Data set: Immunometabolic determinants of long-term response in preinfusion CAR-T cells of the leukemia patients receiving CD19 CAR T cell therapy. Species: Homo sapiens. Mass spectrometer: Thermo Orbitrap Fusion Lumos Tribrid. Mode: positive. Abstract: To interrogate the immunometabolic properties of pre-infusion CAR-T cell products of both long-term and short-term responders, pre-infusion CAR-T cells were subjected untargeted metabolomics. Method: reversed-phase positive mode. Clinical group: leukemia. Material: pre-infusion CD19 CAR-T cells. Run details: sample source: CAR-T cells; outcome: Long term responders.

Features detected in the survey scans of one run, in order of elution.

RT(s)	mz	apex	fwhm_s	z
855	359.0285	2.9e5	85	-
855	113.9636	1.3e6	12	-
855	246.2329	2.5e5	61	-
855	111.0440	1.8e5	92	-
856	107.9504	2.0e5	70	-
857	125.0363	5.7e5	34	-
857	125.0557	1.8e5	115	-
858	137.1324	8.1e5	8	-
858	113.1072	5.7e5	3	-
858	128.9507	4.9e5	11	-
858	132.0035	2.9e5	107	-
858	144.0656	2.7e5	127	-
858	107.0855	2.3e5	88	-
859	331.0023	2.2e5	140	-
859	155.1067	1.8e5	107	-
859	139.0501	3.4e5	21	-
860	135.9453	5.2e5	17	-
861	126.0549	5.1e5	8	-
861	130.0498	5.9e5	12	-
862	268.9784	5.9e5	81	-
863	286.9890	1.8e5	75	-
864	446.1206	8.0e5	99	-
864	520.1394	3.7e5	95	-
864	127.0753	2.4e5	111	-
864	577.1263	1.6e5	39	-
864	135.9453	5.4e5	9	-
865	472.4437	4.7e5	71	-
865	371.1290	3.7e5	76	-
865	197.1536	2.2e5	136	-
866	137.1324	9.0e5	9	-
866	113.0345	6.2e5	40	-
866	125.0961	2.0e5	102	-
867	113.9636	1.0e6	5	-
867	593.1576	2.0e5	94	-
867	283.0480	2.0e5	64	-
868	145.0680	3.9e5	107	-
868	138.0549	2.5e5	118	-
868	131.0523	2.3e5	8	-
869	113.1072	6.3e5	10	-
869	126.0549	5.5e5	13	-
869	389.1118	5.4e5	117	1
869	129.0658	5.3e5	16	-
869	111.0552	3.8e5	31	-
869	178.2827	2.5e5	4	-
869	123.0804	2.1e5	122	-
869	137.0708	1.9e5	6	-
870	167.0554	4.0e5	105	-
870	129.1274	2.2e5	94	-
870	115.0865	4.4e5	12	-
870	153.0911	2.1e5	136	-
871	139.9820	1.1e6	2	-
871	503.1075	3.2e5	103	-
871	113.0233	1.8e5	72	-
871	143.1067	1.8e5	82	-
872	124.0393	6.4e5	6	-
872	135.9453	5.2e5	3	-
872	235.1694	3.4e5	105	-
872	169.0859	2.3e5	116	-
872	106.9919	1.6e5	67	-
872	115.0753	1.6e5	95	-
873	113.0345	6.0e5	5	-
874	139.9821	1.1e6	6	-
874	131.0523	2.5e5	12	-
874	130.0498	5.9e5	8	-
875	113.1072	5.8e5	5	-
875	145.0972	2.9e5	153	-
875	121.0841	1.6e5	9	-
875	126.0549	5.7e5	19	-
875	139.1117	2.8e5	102	-
875	152.0707	1.9e5	119	-
876	163.9402	3.7e5	64	-
876	224.0682	1.8e5	12	-
877	127.0502	2.8e5	112	-
877	285.0097	5.4e5	80	-
878	127.0389	5.8e5	5	-
878	371.1236	3.2e5	63	-
878	375.0776	2.4e5	78	-
878	110.0600	2.0e5	120	-
879	143.0815	1.3e6	137	1
879	114.0549	4.9e5	6	-
879	167.1066	2.2e5	130	-
879	371.0736	3.4e5	79	-
879	181.1588	2.0e5	126	-
879	159.0652	1.7e5	78	-
880	225.0430	1.1e6	77	-
880	227.0223	5.8e5	75	-
880	229.0016	3.2e5	61	-
881	283.0305	5.9e5	81	-
881	118.9426	3.2e5	56	-
881	123.1168	2.5e5	69	-
881	125.0597	2.0e5	109	-
881	269.9777	1.7e5	54	-
882	141.0658	7.9e5	30	1
882	130.0498	5.5e5	4	-
882	111.0804	1.6e5	97	-
882	358.0676	6.7e5	83	-
883	124.0393	6.6e5	13	-
883	178.2835	2.6e5	8	-
883	521.1370	2.4e5	99	-
883	137.0708	1.8e5	11	-
884	135.9453	5.6e5	5	-
884	300.0620	5.4e5	64	-
884	359.0643	2.0e5	63	-
884	167.0815	1.7e5	121	-
885	113.9636	1.1e6	18	-
885	153.1274	8.7e5	100	-
885	282.0510	3.0e5	52	-
885	371.0792	2.8e5	20	-
885	139.0753	2.7e5	125	-
885	115.0389	1.8e5	86	-
886	298.0828	8.0e5	76	-
886	135.9453	5.2e5	2	-
886	129.0658	4.9e5	16	-
886	128.9507	4.4e5	19	-
886	116.9661	4.1e5	32	-
886	112.0392	2.0e5	110	-
886	121.1012	1.7e5	114	-
887	124.0393	5.7e5	2	-
887	125.0363	5.5e5	5	-
888	471.4411	1.4e6	73	-
888	227.2191	7.8e5	70	1
888	127.0389	5.9e5	8	1
888	113.1072	5.1e5	3	-
888	123.1168	2.3e5	10	-
888	226.0426	1.6e5	47	-
888	281.0510	1.4e6	77	-
888	373.0807	1.1e6	80	1
888	113.9636	1.0e6	6	-
888	224.0634	9.2e5	72	-
888	137.1324	8.5e5	8	-
888	225.0607	7.5e5	64	-
888	375.0955	5.8e5	77	-
888	299.0795	5.7e5	73	-
888	114.0549	4.9e5	6	-
888	145.0496	3.9e5	83	-
888	301.0588	3.4e5	72	-
889	113.0345	7.6e5	19	-
889	130.0498	5.3e5	5	-
890	137.0593	2.6e5	104	-
890	169.0971	1.7e5	141	-
890	199.1693	6.7e5	136	-
891	120.0236	4.0e5	5	-
891	131.0523	2.6e5	11	-
891	137.0709	1.7e5	9	-
891	116.1069	1.7e5	88	-
891	178.2854	2.0e5	5	-
892	141.0658	7.7e5	8	-
892	113.1073	5.6e5	5	-
892	139.0501	3.6e5	22	-
892	157.0608	1.9e5	103	-
892	139.9821	1.2e6	15	-
892	130.0079	6.0e5	12	-
892	149.0449	5.3e5	108	-
892	125.9862	4.0e5	6	-
892	143.0339	2.1e5	88	-
893	125.0364	5.7e5	3	-
